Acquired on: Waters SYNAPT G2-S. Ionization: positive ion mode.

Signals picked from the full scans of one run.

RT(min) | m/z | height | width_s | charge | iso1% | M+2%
0.59 | 409.074 | 2.9e3 | 4 | - | - | -
0.59 | 351.176 | 2.7e3 | 3 | - | - | -
0.59 | 239.139 | 2.4e3 | 3 | - | - | -
0.59 | 175.109 | 2.4e3 | 5 | - | - | -
0.59 | 278.123 | 2.1e3 | 3 | - | - | -
0.59 | 194.048 | 1.9e3 | 11 | - | - | -
0.59 | 247.129 | 1.9e3 | 3 | - | - | -
0.59 | 112.076 | 1.5e3 | 6 | - | - | -
0.59 | 146.028 | 1.5e3 | 3 | - | - | -
0.59 | 228.098 | 1.4e3 | 3 | - | - | -
0.59 | 867.236 | 1.4e3 | 6 | - | - | -
0.59 | 208.027 | 9.1e2 | 9 | - | - | -
0.59 | 246.134 | 8.9e2 | 4 | - | - | -
0.59 | 325.113 | 7.9e2 | 11 | - | - | -
0.59 | 244.080 | 6.3e2 | 5 | - | - | -
0.59 | 176.091 | 6.0e2 | 4 | - | - | -
0.59 | 244.131 | 5.9e2 | 5 | - | - | -
0.59 | 272.171 | 5.6e2 | 9 | - | - | -
0.59 | 146.081 | 4.0e2 | 7 | - | - | -
0.61 | 170.093 | 6.7e3 | 6 | - | - | -
0.61 | 231.170 | 6.5e3 | 3 | - | - | -
0.61 | 110.060 | 6.5e3 | 3 | - | - | -
0.61 | 162.022 | 3.8e3 | 3 | - | - | -
0.61 | 194.092 | 3.5e3 | 4 | - | - | -
0.61 | 183.113 | 3.1e3 | 3 | - | - | -
0.61 | 260.089 | 3.1e3 | 4 | - | - | -
0.61 | 333.163 | 3.0e3 | 6 | - | - | -
0.61 | 291.155 | 2.4e3 | 4 | - | - | -
0.61 | 169.057 | 2.2e3 | 3 | - | - | -
0.61 | 216.098 | 1.9e3 | 4 | - | - | -
0.61 | 186.076 | 1.8e3 | 4 | - | - | -
0.61 | 254.070 | 1.6e3 | 7 | - | - | -
0.61 | 166.050 | 1.5e3 | 3 | - | - | -
0.61 | 241.031 | 1.4e3 | 7 | - | - | -
0.61 | 212.842 | 1.3e3 | 4 | - | - | -
0.61 | 196.869 | 1.3e3 | 4 | - | - | -
0.61 | 109.076 | 1.1e3 | 7 | - | - | -
0.61 | 320.148 | 9.7e2 | 5 | - | - | -
0.61 | 276.119 | 9.3e2 | 5 | - | - | -
0.61 | 164.071 | 9.0e2 | 19 | - | - | -
0.61 | 288.118 | 7.3e2 | 11 | - | - | -
0.61 | 164.038 | 6.8e2 | 16 | - | - | -
0.63 | 166.098 | 7.8e3 | 5 | - | - | -
0.63 | 172.061 | 6.1e3 | 3 | - | - | -
0.63 | 217.155 | 4.9e3 | 5 | - | - | -
0.63 | 130.123 | 4.8e3 | 4 | - | - | -
0.63 | 101.060 | 3.5e3 | 4 | - | - | -
0.63 | 313.052 | 3.3e3 | 5 | - | - | -
0.63 | 261.144 | 2.9e3 | 3 | - | - | -
0.63 | 174.886 | 2.0e3 | 5 | - | - | -
0.63 | 343.062 | 1.9e3 | 5 | - | - | -
0.63 | 268.946 | 1.7e3 | 8 | - | - | -
0.63 | 228.048 | 1.2e3 | 3 | - | - | -
0.63 | 172.109 | 1.0e3 | 6 | - | - | -
0.63 | 192.033 | 9.8e2 | 6 | - | - | -
0.63 | 200.128 | 9.1e2 | 6 | - | - | -
0.63 | 363.069 | 6.2e2 | 7 | - | - | -
0.64 | 250.038 | 7.3e3 | 5 | - | - | -
0.64 | 186.022 | 6.3e3 | 7 | 1 | 10 | -
0.64 | 165.103 | 5.1e3 | 4 | - | - | -
0.64 | 133.061 | 3.4e3 | 4 | - | - | -
0.64 | 1029.290 | 3.2e3 | 6 | - | - | -
0.64 | 391.027 | 2.9e3 | 5 | - | - | -
0.64 | 204.033 | 2.6e3 | 6 | - | - | -
0.64 | 115.051 | 2.3e3 | 5 | - | - | -
0.64 | 252.972 | 2.2e3 | 7 | - | - | -
0.64 | 991.332 | 1.9e3 | 4 | - | - | -
0.64 | 325.090 | 1.5e3 | 4 | - | - | -
0.64 | 218.102 | 8.1e2 | 11 | - | - | -
0.64 | 246.146 | 5.9e2 | 4 | - | - | -
0.64 | 146.046 | 5.7e2 | 5 | - | - | -
0.64 | 206.048 | 5.3e2 | 6 | - | - | -
0.66 | 423.013 | 7.3e3 | 4 | - | - | -
0.66 | 341.047 | 6.7e3 | 3 | - | - | -
0.66 | 393.983 | 5.9e3 | 4 | - | - | -
0.66 | 129.018 | 3.6e3 | 4 | - | - | -
0.66 | 615.036 | 3.2e3 | 5 | - | - | -
0.66 | 199.043 | 2.7e3 | 4 | - | - | -
0.66 | 139.003 | 2.6e3 | 3 | - | - | -
0.66 | 175.024 | 2.5e3 | 3 | - | - | -
0.66 | 389.020 | 2.1e3 | 6 | - | - | -
0.66 | 391.009 | 2.0e3 | 11 | - | - | -
0.66 | 139.097 | 1.6e3 | 6 | - | - | -
0.66 | 273.156 | 1.6e3 | 7 | - | - | -
0.66 | 157.014 | 1.2e3 | 4 | - | - | -
0.66 | 232.027 | 1.1e3 | 5 | - | - | -
0.66 | 126.022 | 7.3e2 | 10 | - | - | -
0.68 | 154.098 | 5.0e3 | 4 | - | - | -
0.68 | 248.113 | 4.3e3 | 4 | - | - | -
0.68 | 258.098 | 2.9e3 | 7 | - | - | -
0.68 | 195.076 | 2.5e3 | 6 | - | - | -
0.68 | 429.079 | 2.4e3 | 7 | - | - | -
0.68 | 160.061 | 2.4e3 | 4 | - | - | -
0.68 | 214.071 | 1.9e3 | 5 | - | - | -
0.68 | 269.053 | 1.7e3 | 4 | - | - | -
0.68 | 299.037 | 1.7e3 | 5 | - | - | -
0.68 | 413.106 | 1.2e3 | 7 | - | - | -
0.68 | 262.104 | 1.2e3 | 10 | - | - | -
0.68 | 212.056 | 1.1e3 | 3 | - | - | -
0.68 | 299.121 | 6.9e2 | 7 | - | - | -
